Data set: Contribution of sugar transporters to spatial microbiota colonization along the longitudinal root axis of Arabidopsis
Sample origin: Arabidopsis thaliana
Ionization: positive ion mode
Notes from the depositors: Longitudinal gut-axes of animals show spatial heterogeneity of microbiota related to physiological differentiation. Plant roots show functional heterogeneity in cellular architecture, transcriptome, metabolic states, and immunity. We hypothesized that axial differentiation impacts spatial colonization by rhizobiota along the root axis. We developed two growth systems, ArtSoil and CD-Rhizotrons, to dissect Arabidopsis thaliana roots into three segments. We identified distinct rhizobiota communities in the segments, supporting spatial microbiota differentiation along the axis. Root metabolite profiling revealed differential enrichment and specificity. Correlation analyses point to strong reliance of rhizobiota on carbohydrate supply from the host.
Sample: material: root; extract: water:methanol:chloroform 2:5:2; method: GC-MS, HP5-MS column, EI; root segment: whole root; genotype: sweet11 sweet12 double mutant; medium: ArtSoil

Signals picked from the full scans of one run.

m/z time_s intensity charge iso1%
199.0 684 3.0e3 - -
329.1 684 2.0e3 1 34
107.0 687 8.6e3 - -
151.0 687 2.1e3 - -
222.0 687 1.6e3 - -
191.0 688 5.0e3 - -
247.1 688 4.1e3 1 24
135.0 688 3.8e3 - -
128.0 688 2.4e3 - -
81.0 688 2.2e3 - -
221.1 688 5.9e3 - -
91.0 688 3.6e3 - -
175.0 688 3.0e3 - -
209.0 688 2.7e3 - -
205.1 688 2.3e3 - -
63.0 688 2.0e3 - -
177.0 688 1.9e3 - -
179.0 688 1.8e3 - -
235.1 688 1.6e3 - -
120.0 688 5.0e3 - -
243.1 688 3.4e3 1 24
271.0 689 1.7e3 1 30
239.0 691 1.4e4 1 24
342.1 691 8.4e3 1 36
327.1 691 1.7e3 - -
205.1 692 4.0e3 - -
447.1 692 2.4e3 1 38
217.0 692 3.6e3 - -
221.0 692 1.6e3 - -
292.1 692 8.0e3 1 32
220.1 692 3.9e3 - -
102.0 692 1.8e3 - -
231.1 693 2.4e3 - -
83.0 693 3.7e3 - -
191.0 694 4.5e3 - -
232.1 694 3.0e3 - -
242.1 694 1.8e3 - -
220.1 696 7.6e3 - -
218.1 696 6.2e3 - -
243.1 696 4.6e3 1 28
